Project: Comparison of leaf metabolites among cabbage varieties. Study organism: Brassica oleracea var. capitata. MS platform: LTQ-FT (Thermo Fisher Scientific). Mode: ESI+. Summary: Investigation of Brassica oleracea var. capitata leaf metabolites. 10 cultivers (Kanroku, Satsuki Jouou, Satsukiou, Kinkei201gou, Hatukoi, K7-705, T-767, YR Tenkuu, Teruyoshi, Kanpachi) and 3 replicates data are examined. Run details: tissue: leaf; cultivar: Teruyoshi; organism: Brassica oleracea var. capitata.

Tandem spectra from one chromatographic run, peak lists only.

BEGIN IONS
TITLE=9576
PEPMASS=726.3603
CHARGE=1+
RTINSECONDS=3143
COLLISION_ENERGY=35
613.2682 100
707.8240 55
609.3144 39
608.2296 36
429.2692 28
598.4238 23
506.2410 20
331.1746 19
526.6530 16
680.6053 16
END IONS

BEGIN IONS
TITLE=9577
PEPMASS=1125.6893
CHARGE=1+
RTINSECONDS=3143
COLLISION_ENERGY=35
1066.6083 100
1067.6431 58
1106.6628 23
1107.6547 15
995.6969 7
996.6720 4
1038.6326 4
1096.6663 3
1097.6162 2
1039.6492 2
END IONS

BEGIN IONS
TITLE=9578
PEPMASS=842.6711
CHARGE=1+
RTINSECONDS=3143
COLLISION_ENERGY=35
680.4477 100
662.4548 12
777.1477 8
824.6829 6
756.1843 2
613.4171 2
644.6321 2
619.7682 2
752.4540 1
783.4814 1
END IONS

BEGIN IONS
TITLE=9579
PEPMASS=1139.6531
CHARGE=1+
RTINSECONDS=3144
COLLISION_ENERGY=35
1081.5979 100
1121.5802 39
1080.9847 8
1010.6033 4
1111.5164 4
1053.5918 3
914.4460 2
1082.5955 1
879.5250 1
END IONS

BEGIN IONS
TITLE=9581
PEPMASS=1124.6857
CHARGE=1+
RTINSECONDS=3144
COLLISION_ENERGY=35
1066.6062 100
1065.6290 99
1106.6254 27
1105.6467 23
994.5352 7
995.6139 6
1096.6890 4
1037.6584 4
1038.7019 3
1095.6923 3
END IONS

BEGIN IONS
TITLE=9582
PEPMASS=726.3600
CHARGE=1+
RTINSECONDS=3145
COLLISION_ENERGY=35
609.3820 100
614.2841 85
613.2140 82
707.5045 39
445.3345 35
680.7508 23
469.1442 22
329.1251 22
679.3770 22
638.4025 21
END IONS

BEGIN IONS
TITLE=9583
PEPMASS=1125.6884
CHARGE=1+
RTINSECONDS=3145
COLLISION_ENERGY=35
1066.6279 100
1067.6375 52
1106.6598 24
1107.7141 13
995.6438 6
1096.6553 4
996.6492 4
1038.6904 3
1039.6384 2
1097.7328 2
END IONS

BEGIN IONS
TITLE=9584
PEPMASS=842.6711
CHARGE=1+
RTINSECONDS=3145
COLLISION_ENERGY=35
680.3873 100
662.5165 12
824.7363 4
823.8733 3
697.6082 2
722.9036 2
455.4006 2
758.2238 1
681.1001 1
705.6028 1
END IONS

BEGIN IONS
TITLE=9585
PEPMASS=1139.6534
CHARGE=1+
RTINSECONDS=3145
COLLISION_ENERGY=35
1081.6111 100
1121.6252 40
1010.5581 5
1053.5833 3
1111.6089 3
1082.6420 2
914.4368 1
END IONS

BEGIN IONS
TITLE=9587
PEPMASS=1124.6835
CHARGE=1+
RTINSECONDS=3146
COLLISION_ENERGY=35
1066.6570 100
1065.6965 90
1106.7083 24
1105.6934 23
994.6151 7
995.6338 7
1096.7242 4
1038.6859 3
1095.6816 3
1037.6582 3
END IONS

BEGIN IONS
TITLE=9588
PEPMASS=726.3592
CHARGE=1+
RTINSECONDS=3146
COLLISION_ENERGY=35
609.3301 100
613.3978 41
709.4285 14
599.5267 14
707.5215 13
489.5679 12
470.2283 11
708.5389 10
614.6667 9
680.1109 6
END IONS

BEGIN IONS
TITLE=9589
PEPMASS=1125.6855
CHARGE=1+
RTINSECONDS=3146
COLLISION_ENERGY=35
1066.6013 100
1067.6464 61
1106.5994 23
1107.6622 16
995.6343 6
996.7451 4
1096.6321 4
1038.7451 3
1097.7703 2
1039.7295 2
END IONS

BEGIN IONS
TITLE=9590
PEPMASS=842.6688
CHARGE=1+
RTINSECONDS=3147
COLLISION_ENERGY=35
680.4108 100
662.6594 10
824.5535 5
759.4987 2
781.6373 1
610.8290 1
378.2816 1
354.8602 1
690.0933 1
776.8532 1
END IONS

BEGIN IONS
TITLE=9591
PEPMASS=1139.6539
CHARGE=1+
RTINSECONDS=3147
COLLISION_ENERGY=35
1081.5798 100
1121.6272 39
1010.6641 4
1053.6938 3
1111.7188 2
1082.5931 2
914.6182 1
END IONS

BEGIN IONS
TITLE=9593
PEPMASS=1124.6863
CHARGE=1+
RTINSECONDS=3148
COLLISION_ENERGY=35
1065.6646 100
1066.6320 81
1105.7091 22
1106.6572 20
994.5740 7
995.5952 6
1096.7220 4
1037.6637 4
1038.6565 4
863.4928 3
END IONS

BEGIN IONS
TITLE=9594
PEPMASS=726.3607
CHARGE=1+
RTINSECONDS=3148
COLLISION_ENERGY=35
609.3326 100
707.6657 36
709.6392 7
243.1501 6
612.6380 6
627.6046 6
613.4059 6
391.6630 4
273.2247 4
682.4728 4
END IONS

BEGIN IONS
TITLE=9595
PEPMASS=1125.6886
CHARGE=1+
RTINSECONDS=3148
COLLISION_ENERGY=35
1066.6367 100
1067.6146 78
1106.6753 19
1107.6511 19
995.6250 6
996.6584 5
1096.7494 3
1039.6440 3
1097.7954 3
1038.6592 2
END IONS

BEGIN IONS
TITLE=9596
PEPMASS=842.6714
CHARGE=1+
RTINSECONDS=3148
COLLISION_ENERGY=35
680.4910 100
662.6778 9
824.6039 5
712.0454 2
563.6535 2
819.7817 2
644.5861 2
725.2946 1
END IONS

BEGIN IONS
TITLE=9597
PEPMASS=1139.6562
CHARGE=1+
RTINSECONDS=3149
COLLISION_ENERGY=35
1081.6125 100
1121.6843 39
1010.7029 4
1053.5813 3
1121.0559 3
1111.6353 3
914.4620 2
1082.6682 1
END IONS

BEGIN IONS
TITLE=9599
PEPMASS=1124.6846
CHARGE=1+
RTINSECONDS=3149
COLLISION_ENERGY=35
1066.6063 100
1065.6279 61
1106.6710 24
1105.7511 14
995.6776 6
994.6221 4
1038.6583 4
1096.6674 4
1095.6213 2
1037.7383 2
END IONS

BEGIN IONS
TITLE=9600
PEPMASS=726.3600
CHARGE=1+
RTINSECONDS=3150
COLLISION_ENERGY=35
609.2618 100
614.5914 99
708.5596 75
613.3004 58
707.4261 56
637.5076 32
243.2161 22
569.8657 21
516.3068 19
668.8572 18
END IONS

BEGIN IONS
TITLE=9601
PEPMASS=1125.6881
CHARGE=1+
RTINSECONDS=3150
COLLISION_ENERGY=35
1066.6204 100
1067.6434 94
1107.7892 25
1106.6589 22
995.6593 8
996.6443 7
1038.7048 5
1097.7302 3
1039.5886 3
1096.6016 3
END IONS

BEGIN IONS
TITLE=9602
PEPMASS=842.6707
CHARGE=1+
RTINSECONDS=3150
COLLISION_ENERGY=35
680.3798 100
662.6038 9
824.7241 5
681.0378 3
768.1326 2
809.9711 2
515.6563 2
820.0724 2
746.4647 1
530.4989 1
END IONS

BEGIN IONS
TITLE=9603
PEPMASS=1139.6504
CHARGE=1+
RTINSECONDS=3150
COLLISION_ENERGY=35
1081.5864 100
1121.6180 42
1053.5945 3
1010.6530 3
1111.6436 2
1082.4448 1
914.5439 1
1077.6530 1
END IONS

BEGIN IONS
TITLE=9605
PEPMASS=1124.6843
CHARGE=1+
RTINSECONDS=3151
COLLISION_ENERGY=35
1066.6437 100
1065.6497 86
1106.6458 26
1105.6249 18
994.5507 6
995.6316 6
1096.7091 4
1095.7649 4
1038.7515 3
1037.6337 3
END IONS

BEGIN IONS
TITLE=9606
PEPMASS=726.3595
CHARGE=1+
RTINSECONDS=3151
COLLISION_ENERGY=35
609.4428 100
529.5216 29
707.4412 26
366.9676 15
613.3796 14
698.5816 10
608.3334 8
614.4985 7
513.0775 6
443.2518 5
END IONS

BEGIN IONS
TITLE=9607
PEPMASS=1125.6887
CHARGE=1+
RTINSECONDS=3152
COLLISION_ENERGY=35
1067.6630 100
1066.7286 68
1107.7170 29
1106.6670 17
1066.0055 13
996.7412 7
995.6633 7
1039.6689 3
1097.7782 3
1038.6562 2
END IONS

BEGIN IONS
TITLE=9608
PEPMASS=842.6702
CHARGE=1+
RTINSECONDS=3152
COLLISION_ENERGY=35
680.4622 100
662.5036 12
679.8334 9
825.2827 7
824.2292 6
725.5616 3
777.6851 2
568.1760 2
711.8304 2
563.4733 2
END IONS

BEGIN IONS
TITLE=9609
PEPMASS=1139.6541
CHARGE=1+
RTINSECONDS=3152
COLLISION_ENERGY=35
1081.5764 100
1121.5879 38
1010.6248 4
1053.6462 3
1082.5515 2
1111.6500 2
914.3815 1
END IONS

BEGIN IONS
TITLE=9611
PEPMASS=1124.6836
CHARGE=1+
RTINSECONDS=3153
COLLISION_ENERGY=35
1065.6544 100
1066.6692 95
1106.6619 24
1105.6611 22
994.6545 7
995.6213 6
1096.6931 4
1037.6630 4
1038.7102 3
863.5631 3
END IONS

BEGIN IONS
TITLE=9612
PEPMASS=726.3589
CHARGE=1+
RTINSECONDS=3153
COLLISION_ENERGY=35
613.9011 100
609.2768 79
707.4789 36
399.4321 22
431.1755 21
569.2294 16
576.3220 12
626.1808 11
708.5363 11
557.3775 11
END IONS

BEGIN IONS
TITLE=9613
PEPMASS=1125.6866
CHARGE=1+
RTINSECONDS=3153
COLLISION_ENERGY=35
1067.6304 100
1066.6642 74
1107.6731 26
1106.6068 18
1066.0027 11
995.6680 8
996.5936 6
1097.6597 4
1039.6260 3
864.5579 3
END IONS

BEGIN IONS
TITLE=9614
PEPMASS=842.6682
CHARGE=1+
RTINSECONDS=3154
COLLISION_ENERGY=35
680.4943 100
662.6082 12
824.6170 9
711.6938 3
809.9875 2
644.6391 2
792.1288 2
730.6788 2
782.1721 2
718.0547 2
END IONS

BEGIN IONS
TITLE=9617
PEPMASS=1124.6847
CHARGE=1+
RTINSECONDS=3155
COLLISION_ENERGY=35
1066.6570 100
1065.7064 63
1106.6289 26
1105.6648 14
995.7058 7
994.5911 6
1096.6964 4
1038.5682 3
1037.6812 3
864.5817 3
END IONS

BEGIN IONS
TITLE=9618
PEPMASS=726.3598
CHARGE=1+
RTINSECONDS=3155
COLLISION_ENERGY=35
609.3867 100
613.4182 32
612.6534 19
707.5386 16
661.4731 13
455.3174 11
708.4631 11
539.2596 11
625.5563 10
597.7083 9
END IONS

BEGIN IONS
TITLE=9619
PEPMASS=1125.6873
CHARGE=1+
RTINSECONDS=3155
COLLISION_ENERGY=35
1067.6545 100
1066.6870 88
1107.6945 27
1106.6324 21
1065.8966 10
996.6829 6
995.7019 6
1039.7058 5
1097.6978 4
1038.7078 4
END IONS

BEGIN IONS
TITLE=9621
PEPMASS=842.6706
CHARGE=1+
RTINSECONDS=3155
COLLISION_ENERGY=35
680.3824 100
662.6335 13
823.9031 5
824.7122 4
644.6602 3
752.2460 3
787.5237 2
810.0053 2
546.4571 2
793.7696 2
END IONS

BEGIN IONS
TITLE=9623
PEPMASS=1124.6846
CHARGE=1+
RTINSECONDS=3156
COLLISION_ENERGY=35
1066.6428 100
1065.6958 71
1106.6754 19
1105.7910 17
995.6475 8
994.6058 6
1038.6173 4
1096.7931 3
1095.7969 2
863.4767 2
END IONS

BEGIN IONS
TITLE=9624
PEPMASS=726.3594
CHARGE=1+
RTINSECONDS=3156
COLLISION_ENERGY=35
608.7071 100
609.4367 80
707.4572 43
595.6331 43
613.4141 40
673.3066 35
679.9345 33
708.3952 29
582.3152 27
463.9065 26
END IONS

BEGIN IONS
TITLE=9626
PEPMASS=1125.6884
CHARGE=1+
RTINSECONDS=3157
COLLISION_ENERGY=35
1066.5897 100
1067.6350 65
1106.6454 21
1107.6511 18
995.7456 6
1096.6738 4
996.7297 4
1038.7698 3
864.6746 3
1039.6266 2
END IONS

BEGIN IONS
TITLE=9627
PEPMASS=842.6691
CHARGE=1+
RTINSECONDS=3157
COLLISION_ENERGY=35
680.3683 100
824.4508 9
662.4594 7
724.5463 2
647.3528 2
819.5261 2
690.8049 2
643.9355 2
697.5776 1
761.1638 1
END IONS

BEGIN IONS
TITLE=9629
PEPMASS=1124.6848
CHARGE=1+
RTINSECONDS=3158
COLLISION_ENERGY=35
1065.7058 100
1066.6560 95
1106.6575 22
1105.7075 22
994.6477 8
995.6484 6
1037.6682 4
1038.6926 4
1096.7147 4
1095.7080 3
END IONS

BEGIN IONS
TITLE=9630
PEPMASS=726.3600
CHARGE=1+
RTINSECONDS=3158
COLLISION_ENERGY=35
609.2599 100
613.5596 45
707.5187 27
608.1326 22
529.3558 18
640.9626 15
281.1427 12
527.1164 12
545.8333 11
612.4343 11
END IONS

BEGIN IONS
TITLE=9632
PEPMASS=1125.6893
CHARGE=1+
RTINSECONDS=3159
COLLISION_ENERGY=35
1067.6639 100
1066.6384 96
1107.6936 31
1106.6743 20
995.5695 8
996.7222 7
1097.7266 5
1039.5988 4
1038.6270 3
1096.5771 3
END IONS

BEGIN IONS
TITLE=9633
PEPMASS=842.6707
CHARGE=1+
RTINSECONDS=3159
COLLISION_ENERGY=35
680.4821 100
824.5248 12
662.5579 8
811.0163 3
752.4122 3
644.4912 3
463.4609 2
711.8239 2
777.5410 2
801.5412 2
END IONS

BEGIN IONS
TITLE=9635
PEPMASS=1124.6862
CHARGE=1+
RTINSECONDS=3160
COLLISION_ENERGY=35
1066.6316 100
1065.6257 75
1106.6196 27
1105.6443 15
994.7021 7
995.7209 6
1096.7019 4
1038.6670 4
1037.7245 3
1095.5974 2
END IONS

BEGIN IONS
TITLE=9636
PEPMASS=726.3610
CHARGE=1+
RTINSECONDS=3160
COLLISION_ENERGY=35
609.2410 100
662.5203 35
613.3080 33
707.5151 22
335.2421 16
529.2222 15
708.3838 15
637.2582 15
469.2548 12
691.5170 12
END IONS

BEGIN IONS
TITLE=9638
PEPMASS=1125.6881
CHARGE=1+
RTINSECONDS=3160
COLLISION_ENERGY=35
1066.6917 100
1067.6123 77
1106.6501 26
1107.6812 22
1066.0835 18
995.7247 9
996.7141 4
1096.6541 4
1038.6598 3
1097.7563 3
END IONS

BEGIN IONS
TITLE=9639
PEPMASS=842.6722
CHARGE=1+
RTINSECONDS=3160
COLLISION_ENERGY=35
680.5819 100
679.9808 11
662.4720 7
824.6725 4
819.4734 3
712.4178 3
725.6519 3
643.3332 3
792.3768 2
777.4356 2
END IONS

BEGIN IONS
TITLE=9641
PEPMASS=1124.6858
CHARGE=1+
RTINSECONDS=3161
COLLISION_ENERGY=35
1065.6963 100
1066.6581 93
1106.6453 25
1105.6918 23
994.5344 8
995.6127 6
1038.6532 5
1095.6602 3
1096.7537 3
1037.6165 3
END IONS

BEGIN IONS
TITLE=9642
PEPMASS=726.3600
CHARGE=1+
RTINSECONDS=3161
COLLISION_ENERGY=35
609.3370 100
608.2032 21
613.4091 21
708.3969 19
469.2300 18
351.3127 12
644.6277 11
529.1573 10
627.7017 10
582.5645 9
END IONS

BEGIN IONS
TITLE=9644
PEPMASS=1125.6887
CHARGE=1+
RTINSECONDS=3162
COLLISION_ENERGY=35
1066.7041 100
1067.6323 94
1106.6501 25
1107.7458 25
1065.8948 12
995.5780 7
996.5632 6
1038.7423 4
1096.6970 4
1097.6130 3
END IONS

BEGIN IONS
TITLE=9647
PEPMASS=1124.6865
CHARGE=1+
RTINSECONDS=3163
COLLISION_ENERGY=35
1066.7102 100
1065.7690 59
1106.6725 27
1105.6589 9
995.6693 8
1096.6440 4
994.5809 4
1038.6129 4
1037.6863 3
864.5540 2
END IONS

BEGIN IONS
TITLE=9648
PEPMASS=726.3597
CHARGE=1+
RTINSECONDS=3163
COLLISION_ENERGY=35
609.2984 100
613.5637 43
661.3879 19
524.4570 16
529.3646 12
469.4564 10
630.0295 10
455.0568 9
697.6407 8
627.8390 8
END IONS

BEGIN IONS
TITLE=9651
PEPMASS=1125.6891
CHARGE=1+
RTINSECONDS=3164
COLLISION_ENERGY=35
1067.6466 100
1066.6321 77
1107.6842 29
1106.6536 16
996.6329 7
1097.6414 5
995.6246 4
1039.6653 4
1038.7400 2
1096.6334 2
END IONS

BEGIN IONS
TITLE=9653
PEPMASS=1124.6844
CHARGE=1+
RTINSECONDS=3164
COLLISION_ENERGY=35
1065.7010 100
1066.6243 89
1106.6616 25
1105.6754 21
994.6019 7
995.6265 7
1096.6802 4
1038.6281 3
1037.6389 3
1095.6987 3
END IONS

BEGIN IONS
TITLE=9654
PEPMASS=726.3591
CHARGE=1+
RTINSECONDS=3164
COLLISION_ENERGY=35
609.4109 100
708.5984 30
707.7582 20
613.3557 20
529.6021 20
639.5974 13
655.3280 12
612.3608 12
517.7259 9
547.5278 8
END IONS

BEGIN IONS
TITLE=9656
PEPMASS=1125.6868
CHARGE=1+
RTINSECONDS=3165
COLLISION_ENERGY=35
1067.6437 100
1066.7498 58
1107.6429 25
1066.1439 19
1106.6549 15
995.7378 7
996.5940 6
1039.6667 4
1097.6763 3
1038.7600 2
END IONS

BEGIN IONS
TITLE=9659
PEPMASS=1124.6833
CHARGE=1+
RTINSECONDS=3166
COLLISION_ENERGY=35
1066.6465 100
1065.6398 92
1106.6278 25
1105.6608 19
995.6072 7
994.6084 7
1038.6411 5
1096.7192 4
1037.6503 3
1095.6570 3
END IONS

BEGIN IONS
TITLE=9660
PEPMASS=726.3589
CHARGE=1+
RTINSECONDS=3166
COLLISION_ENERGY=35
609.3173 100
707.2565 31
613.5155 23
712.4690 7
661.3316 7
693.4529 7
640.0507 7
504.4079 5
662.5433 5
511.3817 5
END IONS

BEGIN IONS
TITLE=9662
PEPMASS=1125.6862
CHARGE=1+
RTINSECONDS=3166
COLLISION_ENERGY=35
1066.7151 100
1067.6592 75
1106.6741 26
1107.7017 20
1066.0769 17
995.7064 7
996.6719 4
1096.7361 3
1097.7532 3
1038.7156 3
END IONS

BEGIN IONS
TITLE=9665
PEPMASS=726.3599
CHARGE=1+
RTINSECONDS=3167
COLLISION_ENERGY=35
609.1861 100
613.4495 16
708.1075 12
703.2713 9
621.1649 8
679.3177 6
529.1464 5
511.4122 5
694.3469 4
619.1811 4
END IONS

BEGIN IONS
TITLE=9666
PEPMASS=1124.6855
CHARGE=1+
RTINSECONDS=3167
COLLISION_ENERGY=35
1065.6819 100
1066.6548 91
1106.6210 23
1105.6410 21
994.5803 9
995.6328 5
1038.6436 4
1037.6669 4
1095.6793 3
1096.6206 3
END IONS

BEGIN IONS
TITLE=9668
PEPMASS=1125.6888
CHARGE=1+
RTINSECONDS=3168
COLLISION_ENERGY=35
1066.6989 100
1067.6466 89
1107.7695 24
1106.6333 24
1065.9413 12
995.6155 8
996.6979 6
1096.7236 4
1097.7861 4
1039.6328 3
END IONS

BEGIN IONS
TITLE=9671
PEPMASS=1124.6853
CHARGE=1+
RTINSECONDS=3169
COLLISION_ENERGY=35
1066.6515 100
1065.6729 99
1106.6481 24
1105.6621 21
994.5605 8
995.6016 7
1096.7159 4
1095.7087 4
1038.6625 3
1037.7190 3
END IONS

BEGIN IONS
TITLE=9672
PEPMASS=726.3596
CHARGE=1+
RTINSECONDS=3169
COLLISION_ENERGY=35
609.2966 100
613.3319 26
673.5437 12
403.1371 12
447.2655 12
608.3507 12
707.6373 7
601.4237 7
429.2191 6
529.4028 6
END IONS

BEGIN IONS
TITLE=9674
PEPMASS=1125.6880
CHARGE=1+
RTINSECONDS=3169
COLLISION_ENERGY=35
1067.6879 100
1066.8312 64
1107.7081 33
1106.7534 11
1066.0748 11
996.6777 7
1039.5931 6
995.5769 5
1097.7371 4
1096.6262 2
END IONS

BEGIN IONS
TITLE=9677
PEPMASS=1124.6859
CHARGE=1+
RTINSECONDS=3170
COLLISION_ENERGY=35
1066.6433 100
1065.6635 49
1106.7080 21
1105.8019 15
995.6023 6
994.6249 4
1038.7170 4
1096.7177 3
1095.6282 2
864.6144 2
END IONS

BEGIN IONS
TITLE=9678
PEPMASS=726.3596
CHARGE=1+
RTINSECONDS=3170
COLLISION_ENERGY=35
609.3256 100
608.5350 36
707.3981 24
613.1109 20
613.7205 16
529.7453 14
309.3611 11
709.2070 10
611.8622 9
632.9802 6
END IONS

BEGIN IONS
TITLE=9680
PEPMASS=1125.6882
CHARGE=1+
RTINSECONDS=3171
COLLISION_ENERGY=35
1067.6624 100
1066.6594 53
1107.6748 23
1106.6467 13
1065.9470 10
996.6953 8
995.5715 5
1039.6426 4
1097.6703 4
1038.6021 2
END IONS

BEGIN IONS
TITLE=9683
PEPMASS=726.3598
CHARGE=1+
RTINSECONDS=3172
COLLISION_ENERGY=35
609.2884 100
595.5760 27
613.4212 23
707.4145 22
665.2280 12
431.1588 11
687.3399 11
538.6699 9
320.3629 9
488.2693 9
END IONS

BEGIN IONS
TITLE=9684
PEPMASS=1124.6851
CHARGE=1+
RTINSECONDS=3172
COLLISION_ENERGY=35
1066.6344 100
1065.6838 71
1106.7174 27
1105.7188 20
995.6223 7
994.5865 7
1038.6765 4
1096.6420 3
1037.7012 3
863.5995 2
END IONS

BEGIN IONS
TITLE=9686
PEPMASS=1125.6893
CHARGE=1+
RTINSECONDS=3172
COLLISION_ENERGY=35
1067.6382 100
1066.6207 72
1107.6547 27
1106.6550 14
996.6561 5
995.7679 5
1039.5660 3
1097.7130 3
1068.7051 2
1096.6803 2
END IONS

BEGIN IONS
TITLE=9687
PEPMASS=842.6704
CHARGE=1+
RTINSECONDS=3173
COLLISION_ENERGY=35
680.4146 100
662.6198 16
824.4942 5
644.3767 3
585.3829 2
517.3937 2
524.8205 2
767.9807 1
549.4976 1
761.5957 1
END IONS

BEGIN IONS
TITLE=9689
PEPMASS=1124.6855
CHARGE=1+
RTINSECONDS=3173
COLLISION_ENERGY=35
1065.6682 100
1066.6421 83
1105.7068 24
1106.6792 20
994.6001 8
995.6503 5
1095.6382 4
1037.6448 3
1038.6655 3
863.6017 3
END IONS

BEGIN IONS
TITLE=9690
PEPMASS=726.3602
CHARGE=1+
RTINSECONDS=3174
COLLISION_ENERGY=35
609.2286 100
613.3427 39
679.3377 22
662.7812 18
488.3211 11
535.2947 10
707.5106 10
673.2212 8
529.4984 8
597.1369 8
END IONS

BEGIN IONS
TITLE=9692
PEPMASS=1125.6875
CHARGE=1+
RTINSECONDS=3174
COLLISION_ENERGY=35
1067.6331 100
1066.5579 83
1107.6136 26
1106.6172 20
996.5769 6
995.5433 4
1039.6323 3
1096.6865 3
1038.6799 3
1097.7729 3
END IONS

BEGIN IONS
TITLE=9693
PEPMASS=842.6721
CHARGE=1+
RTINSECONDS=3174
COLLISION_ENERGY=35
680.4897 100
824.4755 8
662.5884 7
583.5294 1
701.6368 1
784.6120 1
755.4225 1
825.5428 1
740.3167 1
627.1818 1
END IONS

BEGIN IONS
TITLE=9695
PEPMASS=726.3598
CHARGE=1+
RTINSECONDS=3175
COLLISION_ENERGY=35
609.1171 100
613.5237 44
628.5881 38
707.5073 36
612.3763 22
708.3621 20
671.3090 17
691.5943 16
679.6119 15
661.6481 14
END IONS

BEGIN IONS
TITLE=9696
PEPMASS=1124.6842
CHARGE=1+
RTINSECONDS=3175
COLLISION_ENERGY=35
1065.6771 100
1066.6438 95
1106.6537 23
1105.6877 22
994.5889 8
995.7219 6
1038.6641 4
1096.6165 4
1095.5963 3
863.5042 3
END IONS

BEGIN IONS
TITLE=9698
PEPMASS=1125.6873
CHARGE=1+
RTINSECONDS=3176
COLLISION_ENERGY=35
1067.6591 100
1066.7173 88
1107.6912 27
1106.6182 21
1066.0637 16
995.6035 7
996.6967 7
1097.7139 4
1096.6475 4
1039.6368 4
END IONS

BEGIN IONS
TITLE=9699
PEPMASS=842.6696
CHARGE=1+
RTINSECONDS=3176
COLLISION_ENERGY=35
680.5539 100
679.9426 18
662.6191 13
824.5421 8
823.7031 5
760.7670 4
501.6841 3
711.1613 3
808.1074 2
459.4717 2
END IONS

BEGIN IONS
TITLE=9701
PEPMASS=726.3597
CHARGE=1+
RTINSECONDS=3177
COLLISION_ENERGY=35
609.2508 100
613.8408 36
708.5203 17
679.4394 16
710.8299 15
591.9576 14
613.0722 12
641.3281 10
633.3983 10
611.5240 10
END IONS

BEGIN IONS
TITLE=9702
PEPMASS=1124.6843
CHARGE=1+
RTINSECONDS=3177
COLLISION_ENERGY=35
1066.6631 100
1065.6829 68
1106.6704 25
1105.6448 14
994.7522 6
995.6703 5
1096.7159 4
1038.5996 3
1062.6987 2
1095.7634 2
END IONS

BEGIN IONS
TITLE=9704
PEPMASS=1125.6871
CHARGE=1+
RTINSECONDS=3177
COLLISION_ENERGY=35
1067.6079 100
1066.5931 91
1107.6353 26
1106.5775 18
995.6198 8
996.6948 6
1096.7229 4
1039.6593 4
1097.6975 3
1038.6926 3
END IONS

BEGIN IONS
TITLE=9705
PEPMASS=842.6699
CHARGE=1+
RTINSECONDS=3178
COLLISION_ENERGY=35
680.4780 100
662.5737 5
823.9056 4
824.6591 3
725.2415 3
778.0793 3
776.4404 3
659.0558 2
768.4634 2
807.6135 2
END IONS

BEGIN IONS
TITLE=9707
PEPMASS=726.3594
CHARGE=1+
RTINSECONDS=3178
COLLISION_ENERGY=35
609.3738 100
613.5938 17
707.5947 15
662.4959 14
679.6038 13
625.3655 11
515.3277 9
463.3269 8
608.3597 8
681.6647 8
END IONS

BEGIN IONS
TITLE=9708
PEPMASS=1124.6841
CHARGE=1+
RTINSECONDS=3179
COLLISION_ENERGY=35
1065.6613 100
1066.6179 96
1106.6482 24
1105.6897 23
995.6650 8
994.6266 7
1095.6016 5
1096.6816 4
1038.6270 4
1037.6938 3
END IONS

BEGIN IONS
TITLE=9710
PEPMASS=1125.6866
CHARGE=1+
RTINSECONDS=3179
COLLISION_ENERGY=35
1066.7004 100
1067.6580 85
1106.6002 29
1107.6665 24
1066.0989 19
995.6519 8
996.7052 6
1096.6453 5
864.4978 4
1038.6176 4
END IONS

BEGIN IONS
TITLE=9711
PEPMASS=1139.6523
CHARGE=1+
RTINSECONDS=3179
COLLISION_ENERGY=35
1081.5840 100
1121.5844 40
1010.6396 4
1111.5402 3
1053.6121 3
1082.6523 1
914.4412 1
END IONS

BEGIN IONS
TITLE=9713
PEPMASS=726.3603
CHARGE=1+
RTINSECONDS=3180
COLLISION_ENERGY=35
609.3815 100
613.3768 27
707.6845 13
614.6153 12
597.3844 12
524.2381 10
441.0928 9
497.4039 8
575.4437 7
708.8635 7
END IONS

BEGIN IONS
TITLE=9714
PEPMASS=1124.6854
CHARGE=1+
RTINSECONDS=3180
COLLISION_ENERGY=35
1066.6190 100
1065.6428 59
1106.7065 26
1105.6543 14
995.7024 7
994.6384 5
1038.6642 4
1096.7153 3
863.6050 2
864.5394 2
END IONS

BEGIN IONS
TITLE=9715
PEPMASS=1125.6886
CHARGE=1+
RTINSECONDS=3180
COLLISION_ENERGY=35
1067.6306 100
1066.5806 76
1107.6696 27
1106.6675 18
995.6555 6
996.6765 6
1097.7941 4
1039.6641 3
1038.7118 3
1096.6973 3
END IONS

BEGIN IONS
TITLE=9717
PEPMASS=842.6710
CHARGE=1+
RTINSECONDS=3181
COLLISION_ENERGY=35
680.4168 100
662.6171 14
681.0500 5
824.5007 4
806.3911 4
501.3519 3
644.5681 2
698.3493 2
756.6324 2
710.6884 2
END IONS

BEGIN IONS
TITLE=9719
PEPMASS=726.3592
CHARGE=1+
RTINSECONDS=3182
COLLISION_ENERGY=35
609.1327 100
708.4659 37
613.4552 29
507.1947 16
655.1505 9
621.5469 9
498.4949 8
553.6880 8
673.3776 8
253.2064 8
END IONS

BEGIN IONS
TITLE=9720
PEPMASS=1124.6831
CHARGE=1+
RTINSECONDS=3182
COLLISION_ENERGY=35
1066.6289 100
1065.6284 88
1105.6577 25
1106.7146 22
994.5270 6
995.6053 6
1038.6329 4
1096.6875 3
1037.6968 3
1095.6785 3
END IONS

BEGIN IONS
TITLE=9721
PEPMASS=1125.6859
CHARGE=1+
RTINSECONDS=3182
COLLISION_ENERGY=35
1067.6112 100
1066.5676 96
1107.6445 25
1106.6464 22
995.6516 8
996.6230 6
1097.7695 5
1039.7681 4
1096.7627 3
1038.6475 3
END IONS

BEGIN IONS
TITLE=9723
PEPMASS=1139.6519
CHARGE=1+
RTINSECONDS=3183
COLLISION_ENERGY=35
1081.5293 100
1121.5956 37
1010.5046 4
1053.6218 3
1111.5649 2
914.3918 2
END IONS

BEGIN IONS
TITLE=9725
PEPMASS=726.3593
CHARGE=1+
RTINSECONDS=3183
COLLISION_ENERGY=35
609.3589 100
614.3760 24
613.4890 19
708.6763 17
582.2127 15
680.2717 15
662.3961 11
232.8876 9
485.3779 6
640.4153 6
END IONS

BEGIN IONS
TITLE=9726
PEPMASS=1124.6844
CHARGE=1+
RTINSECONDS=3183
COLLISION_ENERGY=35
1066.6544 100
1065.6677 63
1106.6219 26
1105.6592 14
995.6973 7
994.5797 5
1038.7532 5
1096.7527 4
1037.6892 2
949.6305 2
END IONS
